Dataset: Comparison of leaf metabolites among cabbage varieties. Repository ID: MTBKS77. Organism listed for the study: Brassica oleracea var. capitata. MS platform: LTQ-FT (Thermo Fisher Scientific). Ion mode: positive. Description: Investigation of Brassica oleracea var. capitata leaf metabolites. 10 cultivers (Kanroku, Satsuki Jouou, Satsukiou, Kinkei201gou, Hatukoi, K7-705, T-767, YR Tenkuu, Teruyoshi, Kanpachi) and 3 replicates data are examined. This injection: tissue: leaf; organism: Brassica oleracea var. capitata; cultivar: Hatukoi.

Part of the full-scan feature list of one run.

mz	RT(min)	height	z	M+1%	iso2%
380.032	16.09	1.1e5	-	-	-
392.148	16.12	2.0e5	1	13	4
380.032	16.26	1.2e5	1	17	12
235.180	16.50	2.5e5	-	-	-
355.102	16.64	5.3e5	1	18	2
355.099	16.64	9.8e4	-	-	-
355.094	16.64	7.4e4	1	17	-
235.180	16.79	2.5e5	1	22	-
205.097	17.13	2.4e5	1	10	-
246.124	17.13	1.1e5	-	-	-
670.184	17.13	1.1e5	1	23	-
653.158	17.16	4.0e5	1	27	9
369.111	17.19	5.7e5	1	19	5
817.173	17.19	2.4e5	1	28	10
449.068	17.19	1.3e5	-	-	-
369.108	17.19	1.1e5	1	12	23
914.156	17.19	1.1e5	1	30	-
369.102	17.19	9.4e4	1	17	27
931.183	17.19	9.1e4	1	32	-
834.200	17.19	6.4e4	1	45	-
466.095	17.22	6.9e5	1	17	11
483.121	17.26	1.8e5	1	23	10
235.180	17.40	2.6e5	1	15	-
566.207	17.53	1.6e5	1	30	-
702.296	17.65	2.3e5	1	32	-
685.270	17.65	8.2e4	-	-	-
380.032	17.68	1.2e5	1	19	16
399.165	17.71	8.5e4	-	-	-
235.180	17.92	2.6e5	-	-	-
235.180	18.10	2.9e5	-	-	-
377.041	18.19	7.6e4	-	-	-
386.051	18.22	2.2e5	1	12	-
236.184	18.27	6.3e4	-	-	-
339.107	18.33	1.5e5	1	22	-
355.102	18.36	1.2e5	1	17	-
235.180	18.42	2.7e5	1	16	-
318.156	18.52	9.4e5	1	2	-
319.159	18.52	2.0e5	-	-	-
318.153	18.52	1.8e5	1	24	-
318.149	18.52	1.7e5	1	28	-
700.281	18.61	2.5e5	1	36	-
399.122	18.66	3.9e5	1	20	-
496.105	18.66	3.2e5	1	16	12
479.079	18.66	6.6e4	-	-	-
235.180	18.82	2.8e5	-	-	-
470.105	18.89	9.5e4	-	-	-
613.126	19.03	1.2e5	-	-	-
633.202	19.09	1.1e5	1	30	-
332.171	19.12	1.6e5	-	-	-
332.171	19.15	1.4e5	-	-	-
663.213	19.18	8.4e4	1	33	-
404.155	19.33	2.9e5	1	19	-
235.180	19.36	3.1e5	1	24	-
790.276	19.36	9.4e4	-	-	-
556.105	19.39	4.1e5	1	19	5
380.032	19.39	1.4e5	-	-	-
377.041	19.39	8.3e4	-	-	-
374.144	19.42	1.1e5	1	17	-
387.201	19.46	1.6e5	1	21	-
377.041	19.78	7.6e4	-	-	-
235.180	20.15	3.1e5	-	-	-
236.184	20.26	6.7e4	-	-	-
772.266	20.42	6.6e4	1	41	-
341.134	20.47	8.7e4	-	-	-
251.085	20.50	9.8e4	-	-	-
235.180	20.74	3.2e5	-	-	-
235.180	20.86	2.9e5	1	23	-
437.149	21.00	1.6e5	1	16	-
235.180	21.07	3.1e5	-	-	-
839.260	21.07	6.9e4	-	-	-
869.271	21.10	7.6e4	1	43	-
236.184	21.30	7.3e4	-	-	-
235.180	21.45	3.2e5	-	-	-
236.184	21.78	7.1e4	-	-	-
811.418	21.99	9.7e4	-	-	-
235.180	22.02	3.2e5	-	-	-
236.184	22.26	6.6e4	-	-	-
235.180	22.70	3.3e5	1	22	-
496.131	22.73	2.6e5	-	-	-
306.097	22.95	2.4e5	1	17	-
323.123	22.95	2.2e5	1	17	-
628.213	22.95	7.7e4	-	-	-
236.184	22.95	7.6e4	-	-	-
914.370	22.95	6.2e4	1	48	-
469.353	23.18	7.8e4	-	-	-
531.170	23.30	7.4e5	1	24	-
772.266	23.30	4.4e5	1	39	10
772.227	23.33	6.8e4	1	36	-
469.353	23.33	6.5e4	-	-	-
236.184	23.39	7.3e4	-	-	-
742.255	23.63	7.4e4	1	35	-
501.160	23.66	1.4e5	1	19	-
378.035	24.19	4.9e5	1	14	-
235.180	24.19	3.5e5	-	-	-
236.184	24.53	7.4e4	-	-	-
469.353	24.62	6.3e4	1	50	-
378.031	24.98	8.1e4	-	-	-
236.184	24.98	7.2e4	-	-	-
737.228	25.19	6.4e5	1	42	10
235.180	25.19	3.5e5	1	23	-
